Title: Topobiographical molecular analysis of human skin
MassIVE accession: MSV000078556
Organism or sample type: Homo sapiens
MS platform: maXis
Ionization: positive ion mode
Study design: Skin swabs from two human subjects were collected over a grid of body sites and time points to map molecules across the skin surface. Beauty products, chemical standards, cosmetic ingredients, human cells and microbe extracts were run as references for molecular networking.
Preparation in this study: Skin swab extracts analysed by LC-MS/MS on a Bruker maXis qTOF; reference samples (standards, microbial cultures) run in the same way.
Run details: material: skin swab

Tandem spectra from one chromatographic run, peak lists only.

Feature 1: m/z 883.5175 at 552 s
++++ > 50 %: 365.134,599.426,880.749,881.726
+++ 20–50 %: 105.032,265.171,269.250,337.098,338.107,340.319,345.116,346.921,879.715,881.603

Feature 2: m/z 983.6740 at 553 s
++++ > 50 %: 335.218,671.478,672.480,979.755
+++ 20–50 %: 241.217,255.230,267.228,337.103,365.128,644.513,685.462,686.448,764.556,980.761

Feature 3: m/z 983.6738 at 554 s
++++ > 50 %: 335.218,671.488,685.476
+++ 20–50 %: 131.085,157.100,269.245,337.105,365.138,366.138,672.475,673.501,686.465,979.759,981.693

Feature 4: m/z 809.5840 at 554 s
++++ > 50 %: 365.134
+++ 20–50 %: 283.263,284.266
++ 5–20 %: 115.108,173.151,175.136,337.105,343.147,360.180,366.139,496.435,641.512,805.702,807.525

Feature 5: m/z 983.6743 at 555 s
++++ > 50 %: 335.218,671.480,672.487,685.463,979.763
+++ 20–50 %: 121.100,191.061,233.077,317.171,337.103,365.134,674.490,699.576,981.735

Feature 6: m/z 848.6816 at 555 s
++++ > 50 %: 281.250,283.261,284.259
+++ 20–50 %: 99.042,123.118,150.140,155.178,213.158,213.183,213.216,365.134,395.304,411.350,846.650

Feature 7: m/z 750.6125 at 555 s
++++ > 50 %: 283.262
+++ 20–50 %: 255.232,284.264,748.656
++ 5–20 %: 91.056,107.086,227.199,269.249,337.100,377.291,397.386,437.878,747.578,747.649

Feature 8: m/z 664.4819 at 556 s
++++ > 50 %: 365.134
+++ 20–50 %: 115.110,173.151,231.194,325.193,366.141,655.993,656.497,661.541,661.599,661.613
++ 5–20 %: 117.088,233.173,662.600

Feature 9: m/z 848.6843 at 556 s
++++ > 50 %: 281.247,283.259,365.134
+++ 20–50 %: 97.065,149.130,257.098,282.251,295.222,337.101,366.142,395.283,469.359,592.564,846.598

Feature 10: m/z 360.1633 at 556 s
++++ > 50 %: 163.074
+++ 20–50 %: 105.032
++ 5–20 %: 164.077
+ ≤ 5 %: 96.008,106.034,121.099,203.069,343.169

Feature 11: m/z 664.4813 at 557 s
++++ > 50 %: 173.151,365.134,655.998,656.492
+++ 20–50 %: 233.175,269.245,353.070,656.997,661.508
++ 5–20 %: 115.110,175.129,269.718,366.134,661.441

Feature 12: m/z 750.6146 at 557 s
++++ > 50 %: 283.262
+++ 20–50 %: 227.197,309.279,365.133,748.665
++ 5–20 %: 109.100,143.112,173.152,227.948,255.230,269.245,360.754,690.501,748.534

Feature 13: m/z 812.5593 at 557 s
++++ > 50 %: 365.135,809.615,810.114,810.616
+++ 20–50 %: 173.152,337.103
++ 5–20 %: 115.111,117.089,283.263,366.139,367.137,590.476,801.086,808.689

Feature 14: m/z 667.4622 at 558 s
++++ > 50 %: 664.509,665.010
+++ 20–50 %: 665.510
++ 5–20 %: 115.110,173.151,231.192,298.735,365.131,655.998,656.497,656.997
+ ≤ 5 %: 117.090,233.174,269.721

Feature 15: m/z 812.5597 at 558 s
++++ > 50 %: 283.261,365.133,809.612,810.117,810.616
+++ 20–50 %: 115.109,173.152,284.266,337.099,338.103,366.137,809.679
++ 5–20 %: 499.339,808.688

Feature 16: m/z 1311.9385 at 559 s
++++ > 50 %: 115.113,117.088,173.156,457.231,646.429,732.567,1307.953
+++ 20–50 %: 258.227,361.196,475.412,669.978,675.516,758.657,799.620

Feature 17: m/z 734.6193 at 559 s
++++ > 50 %: 255.229
+++ 20–50 %: 256.231,283.260
++ 5–20 %: 173.149,231.205,262.104,298.744,337.103,365.135,589.479,590.473,646.532,731.534,732.645

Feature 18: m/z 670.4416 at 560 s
++++ > 50 %: 666.986,667.487,667.989
+++ 20–50 %: 668.489
++ 5–20 %: 115.110,173.151,231.191,365.135,658.973,667.413
+ ≤ 5 %: 309.276,343.150,559.409,658.474

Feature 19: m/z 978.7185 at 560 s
++++ > 50 %: 295.223,309.274,335.216,631.480,671.481,685.463,976.779
+++ 20–50 %: 147.115,365.128,499.334,545.366,633.484,686.452,834.600

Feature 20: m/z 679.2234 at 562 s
++++ > 50 %: 365.134
+++ 20–50 %: 337.103
++ 5–20 %: 255.227,283.261,338.107,366.136
+ ≤ 5 %: 199.170,227.196,311.302,367.141,379.244,663.458,675.504,676.595

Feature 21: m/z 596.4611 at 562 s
++++ > 50 %: 411.360
+++ 20–50 %: 277.181,295.188,593.519
++ 5–20 %: 139.115,141.001,145.099,149.091,195.100,213.112,296.195,303.211,412.363,594.513

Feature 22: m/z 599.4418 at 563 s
++++ > 50 %: 411.360
+++ 20–50 %: 269.244,365.135,412.361
++ 5–20 %: 185.141,261.108,267.232,281.244,295.187,296.190,309.274,407.310,583.441,585.505

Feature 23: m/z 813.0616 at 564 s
++++ > 50 %: 365.133,809.614,810.114
+++ 20–50 %: 366.136,810.616,811.112
++ 5–20 %: 115.108,117.088,173.152,283.260,284.265,337.103,809.683,810.707

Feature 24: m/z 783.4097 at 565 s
++++ > 50 %: 337.103
+++ 20–50 %: 338.105
++ 5–20 %: 97.102,189.013,256.231,337.268,339.103,353.156,365.135,366.143,383.911,483.414,595.420,758.504

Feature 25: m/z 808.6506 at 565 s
++++ > 50 %: 283.260,365.134
+++ 20–50 %: 115.111,173.153,284.263,366.137
++ 5–20 %: 117.089,149.021,163.075,164.076,233.173,487.323,804.702,806.684

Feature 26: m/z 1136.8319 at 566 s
++++ > 50 %: 309.277
+++ 20–50 %: 310.280
++ 5–20 %: 177.159,219.206,247.242,259.748,311.163,349.128,365.137,615.563,691.510,728.516,983.733,1051.693

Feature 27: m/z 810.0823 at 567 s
++++ > 50 %: 283.260
+++ 20–50 %: 115.110,173.152
++ 5–20 %: 99.119,117.090,149.060,231.199,233.172,284.265,285.265,289.228,297.282,337.103,801.599

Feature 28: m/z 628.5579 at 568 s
++++ > 50 %: 281.244
+++ 20–50 %: 283.261,611.552
++ 5–20 %: 100.914,115.076,135.113,282.249,295.258,309.268,313.313,355.287,411.366,612.572,626.477

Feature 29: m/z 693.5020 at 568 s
++++ > 50 %: 255.230,365.133,690.627,691.511
+++ 20–50 %: 117.087,173.154,283.263,337.101,381.104,685.024,685.539,688.491,690.562,691.013

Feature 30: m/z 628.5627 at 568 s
++++ > 50 %: 281.245
+++ 20–50 %: 282.247,283.256,295.254
++ 5–20 %: 217.083,233.092,267.225,337.277,375.339,583.433,611.558,612.571,613.574,626.485

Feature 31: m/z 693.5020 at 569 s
++++ > 50 %: 117.090,173.152,255.231,381.102,685.017,685.522,686.012,691.512,691.587,691.628
+++ 20–50 %: 115.110,233.174,351.203,690.626

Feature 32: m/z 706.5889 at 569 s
++++ > 50 %: 365.133
+++ 20–50 %: 366.138
++ 5–20 %: 283.262,284.264,309.282
+ ≤ 5 %: 173.154,227.198,255.231,256.228,361.235,367.142,379.245,703.508,703.622

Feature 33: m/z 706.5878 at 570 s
++++ > 50 %: 365.133
+++ 20–50 %: 366.136
++ 5–20 %: 227.197,255.228,283.261,311.286
+ ≤ 5 %: 256.228,284.272,309.275,361.236,367.138,379.240,704.548,704.612

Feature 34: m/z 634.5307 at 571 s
++++ > 50 %: 227.199,255.229,283.260
+++ 20–50 %: 199.165,256.236,269.242,284.263,337.101,347.213,365.134,603.518,614.541,631.467,632.585

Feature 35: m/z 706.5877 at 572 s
++++ > 50 %: 365.134
+++ 20–50 %: 366.138
++ 5–20 %: 227.200,255.231,283.259,367.137
+ ≤ 5 %: 163.073,241.213,284.263,309.275,703.551,703.627,704.012,704.622

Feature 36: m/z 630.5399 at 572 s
++++ > 50 %: 281.243
+++ 20–50 %: 282.249,283.262,611.558,628.588
++ 5–20 %: 99.041,111.112,227.198,295.261,333.292,375.343,612.556,628.453,628.486

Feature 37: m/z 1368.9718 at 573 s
++++ > 50 %: 101.096,115.107,281.241,309.277,361.026,363.205,365.136,801.689,833.611,1170.392,1352.000,1364.977
+++ 20–50 %: 214.958,445.112

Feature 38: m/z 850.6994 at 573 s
++++ > 50 %: 283.261
++ 5–20 %: 107.970,135.117,165.160,226.160,226.956,241.218,325.277,337.099,480.389,535.464,539.405,605.468,846.693

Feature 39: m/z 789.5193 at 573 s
++++ > 50 %: 226.950,261.072,267.226,279.086,309.275,310.279,337.099,505.269,596.435,786.546,786.594,787.595
+++ 20–50 %: 350.753,785.547

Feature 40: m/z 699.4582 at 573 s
++++ > 50 %: 696.008,696.509,697.011
++ 5–20 %: 115.111,309.277,429.282,697.517
+ ≤ 5 %: 163.074,173.152,214.155,301.211,360.181,687.493,688.009

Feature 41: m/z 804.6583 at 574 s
++++ > 50 %: 283.262
+++ 20–50 %: 95.085,141.110,281.245,327.756,365.135
++ 5–20 %: 123.116,241.144,282.243,298.741,336.765,419.042,735.612,802.578

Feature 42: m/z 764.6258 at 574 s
++++ > 50 %: 283.260
+++ 20–50 %: 284.266,762.669
++ 5–20 %: 105.068,173.156,261.107,281.243,307.257,322.133,336.167,337.105,615.504,728.603,762.088

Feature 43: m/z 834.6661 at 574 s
++++ > 50 %: 309.275,310.279
+++ 20–50 %: 269.247
++ 5–20 %: 95.048,173.151,203.109,267.079,290.720,311.282,326.731,355.356,365.127,831.599,832.615

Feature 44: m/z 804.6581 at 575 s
++++ > 50 %: 281.243,283.260
+++ 20–50 %: 109.098,121.101,185.147,365.134,577.477,801.569
++ 5–20 %: 153.087,298.737,370.256,801.099,801.528,802.085

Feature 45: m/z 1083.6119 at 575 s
++++ > 50 %: 107.968,108.085,139.110,177.092,266.854,296.118,339.319,361.245,599.283,707.475,708.468,745.355,1079.725,1081.710

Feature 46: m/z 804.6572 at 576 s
++++ > 50 %: 281.243,283.259,337.103
+++ 20–50 %: 95.083,100.081,121.098,125.093,135.115,149.132,269.719,282.247,365.133,549.472,802.579

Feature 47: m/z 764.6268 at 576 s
++++ > 50 %: 283.262
+++ 20–50 %: 261.105,284.263,762.673
++ 5–20 %: 181.119,233.173,269.714,309.279,310.275,463.301,577.479,760.663,761.616,761.856

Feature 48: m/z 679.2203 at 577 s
++++ > 50 %: 365.134
+++ 20–50 %: 337.104
++ 5–20 %: 241.213,283.261,338.107,339.108,366.135,367.143,676.603,677.613
+ ≤ 5 %: 255.232,284.266,305.205,328.076

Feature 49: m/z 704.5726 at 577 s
++++ > 50 %: 365.134
++ 5–20 %: 163.073,366.136
+ ≤ 5 %: 105.034,173.151,267.221,281.245,309.276,310.274,311.289,343.151,701.548,702.615

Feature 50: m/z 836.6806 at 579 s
++++ > 50 %: 309.278,834.703
+++ 20–50 %: 269.244
++ 5–20 %: 121.096,231.198,233.167,269.719,310.281,311.289,312.303,337.104,516.369,560.933,833.608

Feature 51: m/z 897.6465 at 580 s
++++ > 50 %: 115.111,163.071,173.151,231.194,233.174,337.098,365.132,895.635
+++ 20–50 %: 117.089,281.245,283.259,291.216,309.277,343.147

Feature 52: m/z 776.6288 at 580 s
++++ > 50 %: 107.082,253.213,269.244,281.245,774.565,774.683
+++ 20–50 %: 121.100,209.194,232.182,279.704,367.210,384.047,410.226,641.500

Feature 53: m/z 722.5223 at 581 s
++++ > 50 %: 283.260
+++ 20–50 %: 284.261,719.526,720.633
++ 5–20 %: 173.156,175.104,175.165,281.247,309.288,365.136,587.465,711.069,719.873,720.576

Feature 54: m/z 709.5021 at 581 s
++++ > 50 %: 365.134
+++ 20–50 %: 366.135
++ 5–20 %: 309.276
+ ≤ 5 %: 185.130,227.198,250.919,265.181,269.243,307.255,367.143,664.458,705.589,707.289,707.592

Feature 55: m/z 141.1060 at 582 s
++++ > 50 %: 112.086
+++ 20–50 %: 98.070
++ 5–20 %: 100.075,102.956,103.957,113.083,126.972,131.961

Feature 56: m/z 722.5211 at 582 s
++++ > 50 %: 283.261,720.633
+++ 20–50 %: 115.110,173.152,365.134,719.633
++ 5–20 %: 117.090,118.096,225.148,284.266,408.106,715.025,719.573,719.898

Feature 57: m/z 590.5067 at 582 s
++++ > 50 %: 255.231
+++ 20–50 %: 283.260
++ 5–20 %: 199.163,227.198,256.210,256.237,257.242,313.267,395.363,396.370,571.533,572.523,574.509,588.484

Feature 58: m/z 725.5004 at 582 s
++++ > 50 %: 722.552,723.049,723.562
++ 5–20 %: 107.087,115.110,117.091,173.151,239.123,252.197,283.257,284.267,285.265,295.264,714.541

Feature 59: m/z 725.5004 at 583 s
++++ > 50 %: 722.551,723.056
+++ 20–50 %: 723.556
++ 5–20 %: 117.090,173.152,233.175,284.263,313.197,337.105,714.048,714.542,722.044,722.309,723.338

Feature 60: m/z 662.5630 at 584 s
++++ > 50 %: 283.263
+++ 20–50 %: 227.199,255.229,284.265
++ 5–20 %: 199.147,267.147,269.246,281.240,309.277,365.128,477.389,645.579,659.601,660.608

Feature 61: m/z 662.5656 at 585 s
++++ > 50 %: 283.262
+++ 20–50 %: 227.200,255.229,269.252,281.245,577.479,660.578,660.605
++ 5–20 %: 228.199,256.235,257.243,270.250,282.250,645.568

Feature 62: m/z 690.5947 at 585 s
++++ > 50 %: 255.230
+++ 20–50 %: 283.262,309.278
++ 5–20 %: 210.122,236.132,256.230,269.248,284.257,297.279,311.295,549.438,673.597,686.499,687.519

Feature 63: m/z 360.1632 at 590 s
++++ > 50 %: 163.073
+++ 20–50 %: 105.032
++ 5–20 %: 164.076

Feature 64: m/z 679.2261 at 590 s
++++ > 50 %: 337.102,365.133
+++ 20–50 %: 366.135
++ 5–20 %: 338.104,367.138,676.605,677.586
+ ≤ 5 %: 103.072,141.112,283.259,284.259,335.274,675.577,677.486

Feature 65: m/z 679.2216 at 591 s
++++ > 50 %: 337.102,365.134
++ 5–20 %: 283.262,284.260,338.105,366.137,367.143
+ ≤ 5 %: 123.080,137.130,141.111,153.052,270.220,339.106,677.563

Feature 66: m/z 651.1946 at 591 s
++++ > 50 %: 337.102
+++ 20–50 %: 338.104
++ 5–20 %: 141.112,255.230,295.179,339.108,649.470
+ ≤ 5 %: 101.060,117.087,284.187,343.191,497.929,647.607,649.582

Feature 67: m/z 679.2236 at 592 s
++++ > 50 %: 337.102,365.134
++ 5–20 %: 338.103,339.105,366.135
+ ≤ 5 %: 140.112,163.074,265.162,283.258,284.259,329.020,367.137,676.607,677.572

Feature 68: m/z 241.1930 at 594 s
++++ > 50 %: 105.032,123.115,126.966,163.074,182.086,239.088
+++ 20–50 %: 137.079,169.170,190.094,197.910,199.231,200.938,216.945,223.189

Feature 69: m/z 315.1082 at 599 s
++++ > 50 %: 149.059
+++ 20–50 %: 105.033,177.091
++ 5–20 %: 123.045,130.951,162.978,178.999,215.020,239.965,266.908,284.922,293.956,312.036,313.087

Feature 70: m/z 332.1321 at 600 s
++++ > 50 %: 149.058
+++ 20–50 %: 150.062
++ 5–20 %: 105.033,239.969,253.015,263.865
+ ≤ 5 %: 106.035,209.111,229.036,257.242,257.931,262.971,266.871,281.099

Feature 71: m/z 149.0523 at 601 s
++++ > 50 %: 105.033
+++ 20–50 %: 89.942,96.959,99.936,106.036,112.955,113.965,116.964,124.967,128.952,130.005,131.969
++ 5–20 %: 105.011,123.962

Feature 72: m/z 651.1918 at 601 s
++++ > 50 %: 337.103
++ 5–20 %: 338.104,339.105,551.533,561.123,579.080
+ ≤ 5 %: 150.061,163.077,197.006,309.992,337.185,365.125,430.890,466.203
